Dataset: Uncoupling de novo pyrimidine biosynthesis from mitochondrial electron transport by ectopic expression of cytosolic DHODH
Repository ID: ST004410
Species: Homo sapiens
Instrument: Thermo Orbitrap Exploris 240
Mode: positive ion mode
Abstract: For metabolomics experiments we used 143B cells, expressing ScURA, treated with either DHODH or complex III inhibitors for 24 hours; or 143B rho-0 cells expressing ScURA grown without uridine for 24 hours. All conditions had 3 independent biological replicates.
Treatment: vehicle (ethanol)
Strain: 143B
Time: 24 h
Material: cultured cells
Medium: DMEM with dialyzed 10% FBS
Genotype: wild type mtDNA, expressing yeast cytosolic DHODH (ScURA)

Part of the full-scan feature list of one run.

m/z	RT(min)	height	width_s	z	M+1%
171.113	3.44	2.1e6	13	-	-
120.081	3.46	1.1e7	3	1	15
234.077	3.49	3.2e6	190	1	10
194.085	3.49	2.7e6	6	-	-
212.095	3.50	1.5e7	21	1	0
171.113	3.50	2.1e6	18	-	-
210.050	3.50	1.3e6	15	1	10
120.081	3.52	1.8e7	7	1	9
104.071	3.52	2.6e6	5	-	-
166.086	3.53	1.2e8	12	1	10
120.081	3.55	1.8e7	4	1	9
100.076	3.55	2.8e6	7	-	-
100.076	3.61	3.1e6	17	-	-
104.071	3.61	2.9e6	6	-	-
132.102	3.64	3.6e6	7	-	-
132.102	3.69	5.3e6	3	1	7
132.102	3.74	7.6e6	3	1	5
85.076	3.74	1.1e6	4	-	-
86.096	3.80	2.0e6	8	-	-
104.071	3.81	3.2e6	9	-	-
88.076	3.88	1.4e6	9	-	-
104.071	3.89	3.2e6	6	-	-
86.096	3.95	6.6e6	6	-	-
104.071	3.95	2.8e6	4	-	-
132.102	3.98	4.6e7	12	-	-
100.076	4.02	3.0e6	9	-	-
132.102	4.03	7.4e7	7	1	7
212.095	4.05	1.1e7	22	-	-
194.084	4.05	2.2e6	10	-	-
219.097	4.06	2.4e6	15	1	10
241.079	4.06	1.6e6	25	1	9
86.096	4.08	1.5e7	4	-	-
166.086	4.11	3.2e6	6	-	-
103.087	4.11	2.5e6	4	-	-
219.097	4.11	2.4e6	10	-	-
98.071	4.11	1.2e6	4	-	-
132.102	4.12	9.7e7	11	1	7
86.096	4.14	1.7e7	4	1	6
212.095	4.14	1.2e7	13	-	-
133.105	4.14	6.2e6	5	1	7
194.084	4.14	2.3e6	10	-	-
86.096	4.17	1.7e7	8	-	-
85.076	4.20	2.0e6	5	-	-
130.159	4.26	1.2e6	5	-	-
166.086	4.31	1.9e6	8	-	-
130.159	4.33	1.4e6	14	1	9
86.096	4.39	1.5e7	7	-	-
86.096	4.42	1.4e7	4	-	-
189.087	4.43	1.2e6	21	-	-
118.086	4.47	1.7e6	13	1	6
132.102	4.48	8.2e7	8	1	7
212.095	4.48	1.2e7	14	-	-
100.076	4.48	2.9e6	14	-	-
86.096	4.53	1.8e7	11	1	5
118.086	4.53	1.4e6	4	-	-
132.102	4.54	8.2e7	6	1	0
171.113	4.54	2.1e6	55	-	-
133.105	4.60	5.3e6	11	-	-
104.071	4.60	2.7e6	5	-	-
212.095	4.62	1.3e7	7	-	-
151.062	4.62	1.1e6	5	-	-
151.062	4.67	2.0e6	12	1	7
194.085	4.70	2.3e6	7	-	-
100.076	4.73	2.9e6	10	-	-
104.053	4.74	2.2e6	9	-	-
150.058	4.76	4.1e7	18	1	6
133.032	4.76	4.4e6	13	1	5
104.071	4.79	2.9e6	9	-	-
188.071	4.81	1.4e6	4	-	-
132.102	4.82	1.3e7	7	-	-
100.076	4.82	2.8e6	6	-	-
205.097	4.82	1.7e6	4	-	-
104.071	4.84	3.1e6	6	-	-
104.053	4.85	1.6e6	8	-	-
86.096	4.87	2.7e6	14	-	-
188.071	4.88	4.8e6	5	-	-
104.071	4.91	3.0e6	3	-	-
100.076	4.91	2.8e6	6	-	-
239.139	5.02	1.2e6	49	-	-
189.074	5.04	1.8e6	17	-	-
205.097	5.07	1.5e7	16	1	12
188.071	5.07	1.5e7	16	1	0
100.076	5.09	2.9e6	11	-	-
159.092	5.09	1.2e6	17	1	12
104.071	5.10	3.5e6	12	-	-
100.076	5.15	2.7e6	6	-	-
171.113	5.15	2.2e6	23	-	-
100.076	5.18	2.7e6	7	-	-
132.102	5.18	2.6e6	5	-	-
171.113	5.21	2.0e6	4	-	-
118.086	5.23	2.6e6	7	-	-
100.076	5.32	2.7e6	5	-	-
72.081	5.32	2.0e6	6	-	-
118.086	5.35	1.1e7	6	-	-
126.136	5.40	4.6e6	3	-	-
104.071	5.40	3.9e6	15	-	-
80.131	5.40	1.3e6	6	-	-
118.086	5.41	2.7e7	5	-	-
194.085	5.43	2.4e6	11	-	-
72.081	5.44	1.3e7	7	-	-
